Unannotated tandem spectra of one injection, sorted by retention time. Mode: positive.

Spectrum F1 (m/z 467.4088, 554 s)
{"Mz": [101.0517, 125.0555, 125.0795, 151.1530, 216.1936, 270.1011, 302.2000, 337.1585, 401.1624, 424.9593, 465.1527, 465.3216, 465.4195, 467.4055],
 "intensity": [65, 60, 57, 60, 65, 54, 78, 67, 80, 62, 106, 67, 86, 999]}

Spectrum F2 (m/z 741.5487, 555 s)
{"Mz": [87.0471, 103.0805, 175.1294, 305.1828, 457.3058, 471.3275, 499.4402, 661.4594, 715.3584, 715.4750, 738.3442, 739.4748, 739.5570, 741.5521],
 "intensity": [129, 64, 114, 66, 84, 66, 77, 88, 84, 66, 77, 79, 71, 999]}

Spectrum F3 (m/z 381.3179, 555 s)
{"Mz": [81.0711, 119.0535, 123.0409, 156.0773, 179.0748, 192.1390, 200.1105, 225.0992, 262.1607, 282.2808, 285.1767, 319.2766, 379.1906, 379.2086],
 "intensity": [123, 155, 149, 117, 70, 999, 76, 301, 76, 96, 76, 70, 76, 96]}

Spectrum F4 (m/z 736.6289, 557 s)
{"Mz": [130.0948, 175.1342, 199.1159, 368.3289, 380.2455, 437.3509, 438.3455, 544.3502, 718.6182, 720.6323, 733.5376, 733.6147, 734.5455, 736.6273],
 "intensity": [277, 167, 142, 259, 158, 466, 167, 142, 567, 186, 511, 192, 492, 999]}

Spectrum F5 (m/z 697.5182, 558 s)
{"Mz": [87.0322, 190.8974, 199.0923, 211.2142, 282.2710, 284.2652, 397.1302, 434.3007, 473.7710, 658.4486, 695.4387, 695.5012, 695.5491, 697.5269],
 "intensity": [70, 115, 56, 55, 70, 58, 56, 50, 50, 46, 66, 65, 80, 999]}

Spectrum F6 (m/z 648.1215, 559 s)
{"Mz": [95.0839, 175.1294, 186.1342, 233.2019, 260.1855, 400.7727, 405.1565, 411.3334, 430.7878, 481.1100, 596.3444, 644.9351, 645.4886, 646.4988],
 "intensity": [68, 105, 72, 74, 92, 63, 116, 85, 72, 70, 63, 131, 999, 535]}

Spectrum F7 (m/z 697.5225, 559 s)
{"Mz": [108.0865, 117.0792, 121.0999, 134.0645, 166.1292, 179.0655, 190.9012, 214.1456, 653.1053, 695.4043, 695.4464, 695.4941, 696.0167, 697.5187],
 "intensity": [48, 24, 27, 34, 36, 25, 75, 25, 25, 25, 38, 28, 33, 999]}

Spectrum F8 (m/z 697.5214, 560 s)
{"Mz": [87.0456, 115.0731, 121.0658, 157.1224, 190.8985, 244.1688, 273.1978, 533.4116, 576.8907, 694.4543, 695.4534, 695.5421, 695.9827, 697.5229],
 "intensity": [59, 52, 41, 56, 79, 56, 53, 40, 48, 44, 53, 95, 66, 999]}

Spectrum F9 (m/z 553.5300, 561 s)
{"Mz": [236.2366, 252.2686, 254.2429, 264.2685, 265.2676, 282.2780, 283.2846, 325.3222, 326.3004, 343.3309, 518.4908, 536.5037, 537.5042, 553.5331],
 "intensity": [185, 269, 217, 524, 185, 768, 225, 181, 233, 301, 445, 999, 357, 799]}

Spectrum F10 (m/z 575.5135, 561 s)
{"Mz": [100.0774, 112.0739, 113.0613, 148.1001, 177.1062, 178.1351, 217.0985, 222.0837, 311.2919, 343.2393, 365.9787, 517.2349, 573.4147, 575.5213],
 "intensity": [90, 75, 67, 67, 102, 67, 70, 70, 145, 73, 70, 81, 99, 999]}

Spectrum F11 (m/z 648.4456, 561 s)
{"Mz": [154.0969, 171.1240, 244.1588, 252.2709, 283.2849, 284.1825, 284.3015, 378.2109, 409.3559, 438.2840, 645.4937, 646.4962, 646.9323, 648.4413],
 "intensity": [199, 224, 76, 90, 81, 81, 85, 103, 298, 94, 999, 600, 83, 504]}

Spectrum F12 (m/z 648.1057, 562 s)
{"Mz": [154.0959, 196.1311, 209.1355, 254.1764, 279.0854, 409.2585, 409.3586, 410.3602, 496.3251, 644.4889, 644.7645, 645.4931, 646.4960, 648.1093],
 "intensity": [85, 71, 80, 111, 99, 73, 265, 154, 71, 102, 76, 999, 916, 665]}

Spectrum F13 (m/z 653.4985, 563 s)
{"Mz": [206.9867, 237.1608, 283.2617, 285.8490, 461.3189, 480.8151, 505.3443, 527.3065, 577.4068, 635.5216, 650.4571, 650.5753, 651.4694, 653.4968],
 "intensity": [48, 34, 47, 35, 38, 32, 32, 33, 35, 33, 33, 34, 71, 999]}

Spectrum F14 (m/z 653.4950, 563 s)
{"Mz": [175.1370, 195.1467, 215.1610, 267.1722, 268.2656, 272.7056, 273.1821, 281.8527, 311.3023, 650.4565, 650.9697, 651.3989, 651.5224, 653.4953],
 "intensity": [40, 34, 32, 43, 40, 26, 44, 29, 36, 50, 43, 40, 45, 999]}

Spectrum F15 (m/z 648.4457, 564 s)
{"Mz": [154.1061, 173.0793, 247.8259, 267.1709, 324.2831, 353.2235, 410.3461, 497.3097, 521.3483, 643.8128, 645.4917, 646.4416, 646.5027, 648.4401],
 "intensity": [86, 92, 112, 89, 94, 80, 94, 129, 80, 83, 999, 112, 484, 787]}

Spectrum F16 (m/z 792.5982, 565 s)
{"Mz": [99.0793, 197.0377, 233.1733, 377.3280, 411.2941, 624.4645, 682.1142, 789.3499, 789.5319, 789.5881, 789.8679, 790.1961, 790.5751, 792.5978],
 "intensity": [127, 75, 90, 64, 64, 102, 60, 62, 74, 60, 119, 191, 87, 999]}

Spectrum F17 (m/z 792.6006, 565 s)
{"Mz": [137.1066, 147.1089, 155.1070, 197.0778, 316.1862, 435.2655, 713.0199, 738.9836, 788.5709, 789.5390, 789.8629, 790.5312, 790.5657, 792.6006],
 "intensity": [191, 184, 123, 126, 116, 126, 147, 126, 112, 157, 269, 140, 157, 999]}

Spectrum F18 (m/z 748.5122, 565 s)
{"Mz": [89.0577, 133.0791, 283.2664, 644.4883, 712.5353, 744.4400, 745.0028, 745.4237, 745.5809, 745.8193, 746.0226, 746.4952, 746.8397, 748.5159],
 "intensity": [75, 77, 165, 140, 75, 77, 95, 72, 119, 144, 95, 100, 86, 999]}

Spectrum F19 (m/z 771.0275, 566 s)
{"Mz": [262.2538, 263.2531, 280.2632, 283.2637, 285.2696, 572.5197, 590.5535, 591.5480, 631.4475, 697.4909, 752.5921, 768.5515, 768.6882, 771.0300],
 "intensity": [615, 87, 67, 161, 105, 101, 170, 71, 92, 67, 99, 112, 103, 999]}

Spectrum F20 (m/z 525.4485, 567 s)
{"Mz": [101.0605, 109.0747, 123.0405, 124.0742, 225.1116, 239.0887, 250.2581, 265.2862, 382.3530, 505.4570, 506.4921, 522.5933, 523.6121, 525.4499],
 "intensity": [43, 42, 36, 36, 48, 39, 78, 37, 43, 39, 36, 205, 67, 999]}

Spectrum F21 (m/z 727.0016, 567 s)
{"Mz": [79.0651, 166.1259, 167.0427, 266.2112, 283.2676, 284.2694, 307.2043, 495.4091, 686.4783, 723.4822, 723.5508, 724.0294, 724.5264, 727.0040],
 "intensity": [57, 55, 59, 62, 96, 100, 59, 73, 84, 70, 111, 144, 207, 999]}

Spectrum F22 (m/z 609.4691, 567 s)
{"Mz": [101.0681, 140.9798, 146.9117, 167.1328, 252.1008, 265.1020, 282.2777, 310.3117, 387.2795, 401.2999, 606.5790, 607.3911, 607.5918, 609.4691],
 "intensity": [50, 47, 46, 46, 55, 46, 65, 96, 65, 76, 132, 146, 55, 999]}

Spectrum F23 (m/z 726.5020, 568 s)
{"Mz": [133.0875, 215.1628, 262.8443, 283.2660, 411.3837, 692.0140, 723.4765, 723.6709, 724.0185, 724.5240, 724.5792, 724.6220, 724.7758, 726.4988],
 "intensity": [31, 36, 29, 70, 30, 28, 30, 27, 63, 101, 59, 28, 28, 999]}

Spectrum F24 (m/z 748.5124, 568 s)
{"Mz": [100.1208, 195.1458, 271.1500, 283.2651, 536.8530, 581.4418, 745.1152, 745.3937, 745.5196, 745.8539, 746.0355, 746.4421, 746.5276, 748.5135],
 "intensity": [59, 62, 56, 71, 54, 67, 65, 65, 142, 108, 82, 74, 101, 999]}

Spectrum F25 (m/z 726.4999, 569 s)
{"Mz": [101.0923, 175.1331, 215.1579, 283.2663, 284.2661, 373.7553, 395.2616, 723.4913, 723.5911, 724.0198, 724.2271, 724.2693, 724.5151, 726.4977],
 "intensity": [29, 36, 30, 30, 43, 26, 34, 38, 47, 138, 69, 38, 93, 999]}

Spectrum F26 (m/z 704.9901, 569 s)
{"Mz": [193.1203, 216.1345, 240.1622, 283.2551, 391.2502, 454.3869, 533.3858, 601.4487, 621.4123, 701.5446, 702.0173, 702.4999, 703.3195, 704.9880],
 "intensity": [67, 71, 82, 71, 71, 62, 93, 101, 75, 149, 237, 95, 82, 999]}

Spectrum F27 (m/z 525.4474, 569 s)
{"Mz": [125.1441, 187.0293, 200.9804, 213.1608, 310.3072, 311.1425, 337.1684, 366.3528, 373.2248, 506.5037, 522.6041, 523.2445, 523.4387, 525.4496],
 "intensity": [25, 36, 26, 44, 27, 25, 34, 27, 40, 34, 193, 41, 40, 999]}

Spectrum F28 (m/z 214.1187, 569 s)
{"Mz": [147.0408, 187.0964, 187.1230, 196.1344, 196.1696, 214.1205],
 "intensity": [101, 63, 63, 60, 66, 999]}

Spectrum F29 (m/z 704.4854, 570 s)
{"Mz": [89.0576, 117.0931, 124.0758, 256.1618, 265.0998, 283.2710, 389.2686, 701.0272, 701.5403, 702.0172, 702.0701, 702.4286, 702.8035, 704.4835],
 "intensity": [218, 278, 122, 126, 122, 270, 189, 144, 185, 130, 137, 137, 166, 999]}

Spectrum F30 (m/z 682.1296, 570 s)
{"Mz": [187.1288, 215.1823, 283.2656, 285.8751, 383.2053, 401.2050, 403.2467, 427.2968, 450.7887, 496.2553, 538.3434, 679.4334, 680.4516, 682.1277],
 "intensity": [152, 138, 230, 221, 152, 143, 129, 253, 156, 129, 143, 207, 170, 999]}

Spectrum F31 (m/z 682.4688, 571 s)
{"Mz": [87.0455, 89.0578, 180.9138, 193.0830, 228.8180, 237.1090, 323.1396, 431.2745, 547.4240, 680.4358, 680.4944, 680.7171, 680.7536, 682.4674],
 "intensity": [82, 84, 91, 75, 104, 72, 79, 70, 70, 88, 79, 77, 68, 999]}

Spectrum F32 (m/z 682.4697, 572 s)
{"Mz": [86.1054, 108.0875, 188.0999, 279.2065, 283.2655, 301.1995, 357.1479, 486.3695, 679.2596, 679.4468, 679.5497, 680.4991, 680.5673, 682.4677],
 "intensity": [46, 54, 46, 51, 101, 46, 46, 47, 46, 83, 61, 146, 83, 999]}

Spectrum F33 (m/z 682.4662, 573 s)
{"Mz": [90.9770, 210.0821, 291.1999, 371.2544, 457.1985, 490.4052, 501.3164, 514.3430, 613.8903, 667.2274, 675.1480, 679.4484, 680.5122, 682.4728],
 "intensity": [50, 55, 53, 59, 46, 53, 50, 66, 46, 52, 53, 53, 121, 999]}

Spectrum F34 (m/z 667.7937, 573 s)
{"Mz": [87.0416, 99.0775, 101.0947, 108.0861, 164.1520, 191.1436, 291.2087, 477.3950, 664.4520, 665.3307, 665.4287, 665.4731, 665.5696, 667.7922],
 "intensity": [92, 121, 133, 98, 98, 112, 89, 124, 106, 121, 133, 106, 106, 999]}

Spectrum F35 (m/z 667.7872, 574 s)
{"Mz": [75.0429, 101.0936, 307.2654, 327.0863, 380.2447, 389.2529, 448.2929, 563.4033, 637.4531, 665.3474, 665.4409, 665.5167, 665.9553, 667.7842],
 "intensity": [92, 161, 105, 102, 145, 148, 99, 112, 102, 201, 210, 105, 95, 999]}

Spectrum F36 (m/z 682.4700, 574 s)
{"Mz": [186.1165, 283.2582, 291.1466, 307.2357, 423.1816, 447.2976, 496.3392, 544.4019, 548.3598, 679.4792, 679.9894, 680.5019, 680.5853, 682.4728],
 "intensity": [106, 96, 68, 68, 70, 113, 91, 68, 73, 106, 127, 225, 103, 999]}

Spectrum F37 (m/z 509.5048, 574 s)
{"Mz": [123.0392, 133.0861, 173.0403, 226.2124, 254.2448, 271.2738, 275.8840, 282.2789, 283.2744, 429.3119, 433.2610, 470.7318, 507.4481, 509.5050],
 "intensity": [165, 149, 139, 149, 999, 299, 155, 608, 180, 170, 170, 144, 175, 561]}

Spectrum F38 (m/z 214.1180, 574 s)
{"Mz": [95.0846, 155.1040, 176.1167, 214.1181],
 "intensity": [47, 31, 49, 999]}

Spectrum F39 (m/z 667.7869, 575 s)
{"Mz": [80.9475, 108.0873, 118.0917, 123.0391, 279.2027, 283.2621, 286.2707, 331.2381, 418.3421, 648.5538, 655.5219, 664.4777, 665.4335, 667.7903],
 "intensity": [188, 153, 153, 222, 158, 292, 208, 218, 203, 218, 178, 163, 396, 999]}

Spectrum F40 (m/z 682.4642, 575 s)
{"Mz": [166.1256, 214.0534, 283.2475, 311.2971, 448.2882, 451.7924, 630.9556, 667.4293, 676.2269, 679.4462, 679.5394, 679.8635, 680.4597, 682.4695],
 "intensity": [83, 68, 83, 71, 71, 78, 90, 76, 78, 97, 93, 80, 171, 999]}

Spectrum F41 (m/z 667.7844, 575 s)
{"Mz": [117.0893, 137.0579, 206.1392, 247.8283, 283.2631, 286.8570, 389.2626, 409.2748, 467.3124, 505.3323, 664.4572, 665.4587, 665.5078, 667.7867],
 "intensity": [111, 90, 86, 96, 182, 77, 113, 158, 79, 75, 86, 77, 83, 999]}

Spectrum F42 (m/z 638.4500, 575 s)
{"Mz": [133.0919, 149.1417, 184.8869, 197.0884, 214.0329, 217.1113, 282.2774, 325.1635, 359.1485, 401.2754, 620.6035, 635.4191, 636.4271, 638.4485],
 "intensity": [150, 156, 231, 244, 169, 162, 244, 150, 150, 144, 156, 443, 343, 999]}

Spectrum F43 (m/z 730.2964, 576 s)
{"Mz": [117.0938, 123.0516, 139.0608, 234.1656, 283.2668, 381.2206, 685.4554, 719.3127, 726.4630, 727.4828, 727.5726, 728.0107, 728.5585, 728.6233],
 "intensity": [913, 534, 637, 551, 603, 620, 568, 568, 603, 637, 999, 826, 551, 706]}

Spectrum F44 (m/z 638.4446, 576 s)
{"Mz": [99.1170, 117.0900, 125.0240, 236.2543, 283.2638, 338.8930, 391.2838, 577.0314, 621.5933, 626.0148, 635.4957, 635.9688, 636.4520, 638.4502],
 "intensity": [54, 92, 59, 52, 66, 62, 66, 50, 50, 57, 69, 95, 97, 999]}

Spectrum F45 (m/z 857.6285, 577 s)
{"Mz": [181.0882, 286.8469, 312.1160, 333.1711, 365.1078, 469.3325, 509.4132, 598.0204, 642.3624, 652.9564, 811.5537, 823.3413, 854.2359, 857.6327],
 "intensity": [89, 111, 89, 83, 80, 102, 108, 92, 102, 86, 99, 80, 83, 999]}

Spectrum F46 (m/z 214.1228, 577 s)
{"Mz": [109.0671, 133.9292, 188.0854, 214.1206],
 "intensity": [61, 50, 53, 999]}

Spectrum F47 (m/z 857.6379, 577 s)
{"Mz": [89.0589, 175.1286, 237.1153, 261.1415, 328.1889, 512.1729, 616.9697, 708.4698, 727.0016, 771.0092, 804.5349, 853.6547, 854.3321, 857.6337],
 "intensity": [114, 85, 76, 82, 88, 85, 114, 96, 85, 82, 114, 82, 99, 999]}

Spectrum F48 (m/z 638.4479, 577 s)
{"Mz": [139.0488, 151.0064, 203.0446, 236.2395, 237.0963, 237.2522, 282.2726, 283.2687, 284.2632, 366.1624, 401.2807, 444.3484, 636.4707, 638.4430],
 "intensity": [66, 84, 63, 61, 84, 66, 68, 156, 115, 75, 68, 72, 68, 999]}

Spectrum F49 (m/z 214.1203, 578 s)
{"Mz": [103.0146, 133.9333, 171.1106, 190.9482, 214.1199],
 "intensity": [39, 47, 66, 47, 999]}

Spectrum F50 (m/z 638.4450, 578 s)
{"Mz": [109.0566, 113.0700, 181.1080, 195.0923, 205.0441, 265.1646, 282.2810, 300.1968, 620.5889, 633.0084, 635.4553, 635.4894, 635.5269, 638.4456],
 "intensity": [117, 107, 121, 111, 104, 137, 94, 97, 114, 121, 148, 111, 161, 999]}

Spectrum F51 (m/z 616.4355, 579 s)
{"Mz": [227.9264, 229.9229, 247.9326, 248.9180, 269.9340, 274.9282, 289.9401, 331.9498, 393.9680, 475.9920, 477.9853, 540.0111, 558.0090, 616.4377],
 "intensity": [406, 557, 399, 374, 582, 521, 431, 478, 683, 449, 431, 999, 579, 848]}

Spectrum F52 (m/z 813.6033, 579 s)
{"Mz": [228.2012, 355.9924, 467.3026, 497.3019, 516.3452, 525.2769, 781.9254, 811.0480, 811.2955, 811.5248, 811.5623, 811.8039, 812.0668, 813.6077],
 "intensity": [79, 81, 113, 100, 73, 68, 107, 94, 76, 102, 173, 94, 147, 999]}

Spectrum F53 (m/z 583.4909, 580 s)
{"Mz": [80.9461, 118.9684, 203.0473, 280.2735, 282.2788, 301.1659, 390.2793, 536.4477, 540.3965, 554.3793, 558.0180, 559.0215, 581.4728, 583.4925],
 "intensity": [16, 9, 8, 9, 10, 9, 9, 8, 9, 9, 17, 11, 37, 999]}

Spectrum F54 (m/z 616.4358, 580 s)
{"Mz": [212.9151, 225.9250, 228.9105, 245.9372, 247.9296, 267.9395, 290.9259, 331.9570, 393.9657, 413.9779, 455.9842, 475.9935, 540.0034, 616.4299],
 "intensity": [371, 389, 389, 489, 655, 637, 377, 392, 812, 631, 492, 492, 999, 833]}

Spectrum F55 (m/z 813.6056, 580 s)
{"Mz": [157.1222, 217.0971, 225.1485, 279.1731, 609.0170, 617.4419, 702.4890, 707.5124, 810.6202, 811.0712, 811.3032, 811.5590, 811.6077, 813.6025],
 "intensity": [117, 76, 73, 84, 92, 84, 73, 130, 92, 163, 111, 138, 95, 999]}

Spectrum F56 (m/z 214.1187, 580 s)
{"Mz": [113.1355, 138.0591, 214.1200],
 "intensity": [62, 31, 999]}

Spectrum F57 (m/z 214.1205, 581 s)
{"Mz": [174.9543, 214.1183],
 "intensity": [52, 999]}

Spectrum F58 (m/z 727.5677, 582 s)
{"Mz": [253.1271, 408.2795, 431.1919, 561.4584, 685.4302, 695.9868, 723.9955, 724.2418, 724.2968, 724.4973, 725.5508, 725.7382, 726.0137, 727.5689],
 "intensity": [86, 58, 58, 77, 135, 65, 148, 110, 59, 108, 76, 67, 81, 999]}

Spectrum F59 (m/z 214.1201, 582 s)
{"Mz": [135.0115, 177.0883, 195.1370, 198.0903, 214.1207],
 "intensity": [49, 47, 38, 58, 999]}

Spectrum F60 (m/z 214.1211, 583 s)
{"Mz": [133.9291, 168.1395, 214.1192],
 "intensity": [49, 53, 999]}

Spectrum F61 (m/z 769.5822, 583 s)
{"Mz": [206.1487, 207.0070, 233.1868, 331.2034, 369.2379, 402.9389, 465.0232, 536.2488, 560.1668, 696.9655, 765.5219, 766.5352, 767.6156, 769.5847],
 "intensity": [68, 68, 57, 64, 84, 55, 76, 78, 64, 62, 64, 72, 64, 999]}

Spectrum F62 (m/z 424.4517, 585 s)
{"Mz": [121.0994, 143.0800, 163.1492, 197.0766, 200.1965, 230.1443, 257.1408, 267.1358, 292.2122, 298.2578, 303.3120, 315.0997, 339.2791, 424.4519],
 "intensity": [47, 69, 30, 34, 67, 29, 45, 29, 32, 29, 30, 30, 54, 999]}

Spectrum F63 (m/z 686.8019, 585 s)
{"Mz": [119.0424, 137.1060, 175.1134, 190.8993, 215.1435, 273.1501, 273.1842, 324.7249, 496.8221, 683.4828, 683.5424, 684.0505, 684.5436, 686.8090],
 "intensity": [81, 110, 76, 78, 70, 68, 72, 68, 76, 83, 999, 95, 539, 337]}

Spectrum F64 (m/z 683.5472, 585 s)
{"Mz": [101.0591, 127.1469, 190.9034, 195.1490, 236.1650, 397.7533, 447.2713, 497.3417, 505.3229, 553.8463, 680.4498, 680.5159, 680.9726, 683.5452],
 "intensity": [112, 73, 94, 73, 86, 91, 78, 78, 73, 91, 102, 143, 78, 999]}

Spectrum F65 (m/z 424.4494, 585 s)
{"Mz": [114.9539, 155.0679, 170.0174, 181.0799, 185.0046, 186.1238, 233.1656, 255.0130, 265.0915, 283.1674, 284.2953, 323.2012, 353.8701, 424.4523],
 "intensity": [39, 29, 30, 30, 34, 54, 32, 41, 34, 55, 29, 29, 34, 999]}

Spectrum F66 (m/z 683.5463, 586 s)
{"Mz": [81.0303, 117.0899, 123.0815, 175.1327, 195.8158, 409.2801, 525.3477, 530.2357, 562.8621, 563.4008, 681.2053, 681.3878, 681.4951, 683.5435],
 "intensity": [60, 53, 47, 63, 63, 50, 60, 47, 57, 47, 54, 56, 147, 999]}

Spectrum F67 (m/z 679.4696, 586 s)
{"Mz": [213.1023, 255.2285, 259.1752, 265.1008, 283.2626, 291.2137, 306.2076, 429.3230, 438.8003, 534.8604, 641.4636, 676.6274, 677.4590, 679.4703],
 "intensity": [340, 504, 271, 340, 388, 301, 301, 310, 291, 310, 281, 320, 999, 407]}

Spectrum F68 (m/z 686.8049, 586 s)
{"Mz": [99.0831, 108.0926, 117.0937, 123.0453, 157.1230, 333.2291, 351.1465, 387.7990, 390.3184, 683.4885, 683.5432, 684.3729, 684.5471, 686.8002],
 "intensity": [78, 91, 83, 81, 83, 91, 83, 94, 78, 258, 999, 102, 738, 690]}

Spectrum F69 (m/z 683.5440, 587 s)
{"Mz": [189.0067, 254.1419, 279.1860, 302.2042, 306.1964, 364.9169, 413.9298, 438.2906, 447.3044, 681.1121, 681.4588, 681.6018, 681.9473, 683.5425],
 "intensity": [112, 115, 103, 96, 112, 96, 87, 115, 106, 87, 202, 106, 96, 999]}

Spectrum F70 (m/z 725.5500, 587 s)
{"Mz": [160.0864, 214.1290, 310.3081, 435.9511, 453.2943, 460.3047, 493.3334, 685.3769, 685.4540, 721.5565, 723.0294, 723.3773, 724.0000, 725.5529],
 "intensity": [91, 110, 83, 88, 99, 85, 83, 83, 83, 88, 105, 91, 253, 999]}

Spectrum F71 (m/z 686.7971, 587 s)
{"Mz": [143.0879, 215.1451, 302.7083, 331.2249, 438.2810, 447.3178, 496.3288, 585.5299, 683.4789, 683.5441, 683.9936, 684.4825, 684.5461, 686.7989],
 "intensity": [103, 89, 97, 109, 89, 95, 92, 89, 89, 440, 245, 120, 264, 999]}

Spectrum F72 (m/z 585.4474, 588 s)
{"Mz": [123.1160, 193.0748, 217.0867, 260.0764, 367.1529, 397.1873, 415.0029, 416.1595, 529.4186, 558.0001, 582.2663, 582.4829, 583.4969, 585.4476],
 "intensity": [63, 57, 98, 51, 55, 51, 51, 49, 57, 112, 75, 67, 102, 999]}

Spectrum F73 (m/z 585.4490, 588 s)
{"Mz": [296.1342, 300.2353, 329.1617, 376.7470, 415.0155, 454.1293, 529.3888, 530.3983, 532.4539, 558.0040, 582.4089, 583.0350, 583.4857, 585.4519],
 "intensity": [40, 34, 35, 32, 33, 32, 42, 40, 34, 49, 42, 38, 59, 999]}

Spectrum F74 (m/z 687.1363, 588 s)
{"Mz": [95.0870, 102.0970, 181.0847, 215.1637, 305.8799, 390.3012, 469.1941, 663.4360, 675.2739, 683.5316, 684.5585, 685.4337, 685.5408, 687.1412],
 "intensity": [85, 91, 102, 77, 88, 88, 91, 80, 91, 176, 256, 220, 176, 999]}

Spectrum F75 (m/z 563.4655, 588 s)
{"Mz": [191.1083, 209.1168, 210.1218, 237.1124, 238.1141, 265.1737, 281.2946, 282.2306, 282.3000, 293.1748, 507.4076, 561.4052, 561.4545, 563.4633],
 "intensity": [190, 684, 119, 999, 143, 145, 172, 180, 185, 412, 380, 235, 159, 410]}

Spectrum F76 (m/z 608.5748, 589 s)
{"Mz": [282.2789, 283.2804, 284.2874, 352.3347, 353.3314, 428.3308, 580.5784, 581.5867, 590.5279, 590.5668, 591.5695, 592.5575, 606.5926, 608.5740],
 "intensity": [999, 270, 125, 416, 117, 98, 241, 133, 79, 287, 85, 75, 119, 262]}

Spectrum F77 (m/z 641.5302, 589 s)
{"Mz": [87.0434, 151.1104, 198.1490, 214.1190, 253.1061, 308.0534, 335.1628, 482.3152, 638.4456, 638.5205, 639.5145, 639.6089, 639.9972, 641.5306],
 "intensity": [39, 39, 42, 37, 37, 56, 46, 40, 125, 39, 785, 39, 48, 999]}

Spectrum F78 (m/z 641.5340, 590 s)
{"Mz": [231.1244, 386.2150, 394.2657, 410.8800, 472.9797, 586.4481, 616.9894, 637.9457, 638.1569, 638.4360, 638.4908, 639.5170, 639.9598, 641.5299],
 "intensity": [30, 19, 19, 33, 21, 23, 21, 27, 27, 71, 48, 629, 37, 999]}

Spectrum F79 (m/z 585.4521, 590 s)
{"Mz": [147.1100, 245.9332, 256.2065, 265.2159, 290.9296, 323.1791, 372.7599, 455.2289, 457.2817, 514.4774, 569.2911, 583.0576, 583.4964, 585.4442],
 "intensity": [61, 69, 69, 56, 88, 77, 64, 64, 61, 77, 61, 80, 69, 999]}

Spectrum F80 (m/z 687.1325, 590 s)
{"Mz": [99.0810, 228.7985, 237.1087, 383.2684, 390.3067, 409.2551, 630.5554, 683.4886, 683.5320, 684.5413, 684.9616, 685.4382, 685.5447, 687.1325],
 "intensity": [114, 70, 87, 75, 130, 124, 108, 104, 220, 124, 73, 203, 116, 999]}

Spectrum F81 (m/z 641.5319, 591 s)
{"Mz": [80.9471, 87.0412, 212.9959, 303.0252, 338.1231, 407.3433, 637.9235, 638.3353, 638.4507, 639.3824, 639.4608, 639.5189, 639.9556, 641.5320],
 "intensity": [12, 15, 13, 12, 11, 12, 21, 13, 13, 16, 68, 377, 14, 999]}

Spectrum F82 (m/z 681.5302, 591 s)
{"Mz": [117.0899, 247.8271, 267.1827, 286.8552, 311.2991, 389.2619, 418.2918, 421.2654, 438.7927, 446.3408, 447.2937, 678.4476, 678.5939, 681.5309],
 "intensity": [110, 127, 171, 113, 133, 110, 96, 101, 96, 107, 104, 153, 110, 999]}

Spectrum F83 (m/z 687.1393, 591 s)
{"Mz": [127.0861, 277.0373, 331.7388, 346.1339, 438.2816, 447.2932, 468.3153, 664.7768, 683.5076, 683.5575, 685.1199, 685.4378, 685.5060, 687.1347],
 "intensity": [107, 117, 104, 101, 139, 136, 104, 101, 123, 107, 142, 193, 120, 999]}

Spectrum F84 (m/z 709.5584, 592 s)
{"Mz": [118.0930, 244.1630, 272.1778, 329.1920, 379.1938, 389.3560, 435.2883, 437.7968, 468.3827, 706.1462, 706.4963, 706.7191, 707.5367, 709.5549],
 "intensity": [148, 109, 98, 98, 98, 109, 98, 165, 109, 180, 145, 133, 245, 999]}

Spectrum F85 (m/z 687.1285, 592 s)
{"Mz": [195.1176, 217.0988, 233.1763, 261.1428, 281.2464, 305.8658, 312.1494, 320.2578, 341.1548, 391.2852, 684.0092, 685.3931, 685.4529, 685.5541],
 "intensity": [461, 296, 725, 318, 428, 318, 351, 296, 351, 527, 318, 384, 999, 581]}

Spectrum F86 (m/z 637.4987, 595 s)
{"Mz": [236.9933, 251.1632, 257.1830, 327.3436, 371.2787, 438.7866, 482.7669, 571.0827, 619.5486, 634.4544, 635.4174, 635.4468, 635.5234, 637.5030],
 "intensity": [108, 121, 104, 137, 108, 117, 112, 117, 166, 112, 154, 137, 179, 999]}

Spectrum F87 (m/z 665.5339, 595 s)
{"Mz": [83.0598, 173.0778, 202.1201, 219.0666, 237.1181, 259.0564, 333.2030, 451.2232, 580.2037, 627.4581, 663.4489, 663.4866, 663.6877, 665.5336],
 "intensity": [67, 89, 65, 94, 84, 70, 67, 70, 82, 79, 163, 209, 146, 999]}

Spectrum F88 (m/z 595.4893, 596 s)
{"Mz": [117.0924, 158.9905, 190.9011, 225.1051, 243.0810, 310.3294, 327.3023, 356.2856, 381.2308, 552.9171, 592.5302, 593.3970, 593.8931, 595.4926],
 "intensity": [30, 34, 29, 41, 30, 49, 32, 41, 31, 46, 38, 69, 34, 999]}

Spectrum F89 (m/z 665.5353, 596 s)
{"Mz": [155.1104, 345.2007, 371.3552, 390.3231, 438.2500, 495.2303, 495.2640, 580.0316, 608.4041, 621.3846, 632.0734, 663.4279, 663.5072, 665.5352],
 "intensity": [55, 59, 64, 86, 57, 59, 68, 57, 61, 66, 59, 159, 216, 999]}

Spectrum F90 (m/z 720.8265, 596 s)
{"Mz": [89.0611, 117.0927, 203.1750, 236.9972, 352.7377, 366.8712, 397.9325, 545.9143, 716.8266, 717.6092, 718.5037, 718.5823, 719.0114, 720.8226],
 "intensity": [104, 139, 181, 111, 115, 136, 115, 188, 118, 125, 164, 111, 272, 999]}

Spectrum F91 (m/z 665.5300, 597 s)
{"Mz": [81.0783, 113.0718, 282.2754, 309.1637, 327.0922, 357.2584, 407.0653, 435.5154, 662.4716, 662.9504, 663.4444, 663.4982, 663.6890, 665.5292],
 "intensity": [60, 60, 62, 50, 50, 60, 63, 55, 78, 77, 137, 305, 148, 999]}
